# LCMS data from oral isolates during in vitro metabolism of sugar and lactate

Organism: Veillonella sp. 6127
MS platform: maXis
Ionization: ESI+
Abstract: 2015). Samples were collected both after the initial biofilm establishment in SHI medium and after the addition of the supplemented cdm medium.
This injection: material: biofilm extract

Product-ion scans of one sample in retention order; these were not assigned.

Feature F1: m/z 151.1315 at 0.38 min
TALL (40-100%)	135.1037
MEDIUM (10-40%)	120.0799; 134.0952; 136.1046; 151.1321
SHORT (0-10%)	89.9426; 91.0520; 94.0715; 95.0698; 102.0535; 104.0495; 106.0683; 107.0860; 108.0065; 108.0748; 110.9748; 112.9737; 114.0347; 117.0682; 118.0068; 119.0164; 119.0742; 121.0901; 128.0216; 128.9867; 130.0176; 132.0040; 133.0336; 134.0574; 135.0672; 135.1482; 136.0543; 143.0171; 146.9942; 149.0558; 149.1116

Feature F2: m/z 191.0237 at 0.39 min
TALL (40-100%)	146.0259
MEDIUM (10-40%)	98.0583; 100.0220; 101.0038; 108.0479; 112.0078; 112.0731; 116.9584; 121.0310; 121.9985; 124.0373; 126.0893; 127.0574; 130.0607; 131.0363; 132.0268; 132.9775; 134.0653; 136.9309; 140.0152; 142.0833; 144.0352; 144.1046; 146.9937; 147.0314; 155.0334; 156.1033; 161.1033; 165.0064; 171.9735; 172.0607; 173.0504; 174.9991; 176.1165; 182.9938; 188.9208

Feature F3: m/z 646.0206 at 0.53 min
TALL (40-100%)	644.0096
MEDIUM (10-40%)	646.0157
SHORT (0-10%)	127.0506; 156.0809; 167.9545; 185.0916; 218.9848; 221.0867; 303.1294; 315.2332; 323.9174; 335.2510; 341.8349; 372.9766; 415.9701; 416.1609; 428.3762; 449.2233; 485.3365; 491.1721; 522.9296; 528.4078; 530.0193; 531.0691; 540.9846; 544.9636; 588.1288; 588.1964; 589.7323; 610.0432; 617.1667; 631.7880; 638.6548; 643.6840; 644.1014; 644.1713

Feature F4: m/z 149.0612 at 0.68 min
TALL (40-100%)	135.1036
MEDIUM (10-40%)	120.0818; 121.0835; 132.0038; 134.0952; 136.1070
SHORT (0-10%)	91.0501; 103.0551; 104.0109; 107.0303; 110.0199; 119.0728; 121.0616; 122.0929; 125.9917; 130.9997; 136.9424; 146.9927; 149.0578

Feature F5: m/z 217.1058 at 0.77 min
TALL (40-100%)	217.1033
MEDIUM (10-40%)	105.0343; 112.1088; 112.9967; 145.0495; 154.9379; 171.0767; 174.1253; 174.9874; 175.9948; 181.1166; 186.1286; 193.0015; 198.9021; 201.0156; 207.0563; 215.0268
SHORT (0-10%)	111.0871; 117.9742; 122.0247; 129.9766; 130.0470; 136.9354; 145.9786; 151.1134; 156.8998; 168.1246; 172.0412; 172.1299; 182.9317

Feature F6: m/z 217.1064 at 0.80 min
TALL (40-100%)	217.1040
MEDIUM (10-40%)	191.0217
SHORT (0-10%)	125.0173; 136.9283; 144.8626; 147.0361; 160.9970; 175.0403; 178.9989; 185.9995; 195.0142; 202.1146; 215.0472; 215.1172; 215.1552

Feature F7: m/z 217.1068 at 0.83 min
TALL (40-100%)	217.1042
MEDIUM (10-40%)	114.9951; 146.9975; 167.9621; 182.1143; 187.1223; 204.0489
SHORT (0-10%)	116.9110; 136.9308; 160.1220; 164.9861; 172.1299; 174.9667; 177.0143; 199.9786; 215.1223

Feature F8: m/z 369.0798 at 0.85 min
TALL (40-100%)	135.0021; 207.0232; 225.0353
MEDIUM (10-40%)	153.0133; 179.0290; 205.0276; 208.0251
SHORT (0-10%)	133.0062; 136.0051; 146.9613; 150.9911; 153.9671; 156.0037; 157.0444; 159.0309; 161.0185; 163.1507; 163.9830; 171.0298; 186.1462; 197.0387; 200.0208; 209.0243; 223.0367; 237.9622; 243.0112; 261.1164; 286.0282; 288.0851; 290.1222; 297.0557; 299.0233; 300.0221; 324.9532; 329.9915; 341.2241

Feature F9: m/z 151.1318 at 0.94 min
TALL (40-100%)	135.1040
MEDIUM (10-40%)	134.0980; 136.1078; 151.1318
SHORT (0-10%)	91.0521; 95.0681; 100.9926; 103.0563; 107.0724; 108.0816; 110.9727; 111.0220; 119.0705; 120.0774; 121.0859; 122.0933; 128.0214; 130.0129; 132.0038; 136.0704; 137.0868; 148.1119

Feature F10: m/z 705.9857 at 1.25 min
TALL (40-100%)	644.0059
MEDIUM (10-40%)	401.4140; 435.0582; 501.1013; 517.0323; 527.9409; 602.0108; 603.4298; 622.0152; 645.0134; 705.9792
SHORT (0-10%)	290.9329; 380.7845; 458.3803; 467.9055; 491.9615; 508.9503; 518.9211; 538.6445; 540.2023; 540.2346; 542.0541; 557.9647; 582.0167; 592.9938; 594.9436; 602.0295; 602.0461; 605.8473; 619.9728; 634.5469; 637.9554; 645.9850; 647.0052; 661.9532; 683.9924

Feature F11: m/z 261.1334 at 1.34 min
TALL (40-100%)	261.1305
MEDIUM (10-40%)	166.9886; 173.0032; 174.8957; 174.9875; 201.9705; 211.1226; 219.0583; 221.0245; 235.0791; 238.9395; 243.1106; 253.0658
SHORT (0-10%)	130.9997; 134.9377; 148.9755; 148.9925; 155.0333; 164.9478; 172.0047; 198.0246; 204.1457; 208.9939; 213.9107; 214.0038; 214.9219; 215.1262; 216.9691; 217.0189; 218.9935; 220.0197; 237.0544; 259.0720

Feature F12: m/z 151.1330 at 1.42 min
TALL (40-100%)	134.0953; 135.1037
MEDIUM (10-40%)	120.0787; 132.0032; 151.1306
SHORT (0-10%)	104.0555; 106.0648; 118.0521; 122.0819; 122.1083; 134.0076; 135.1496; 135.9730; 136.0751; 136.1084; 137.1148
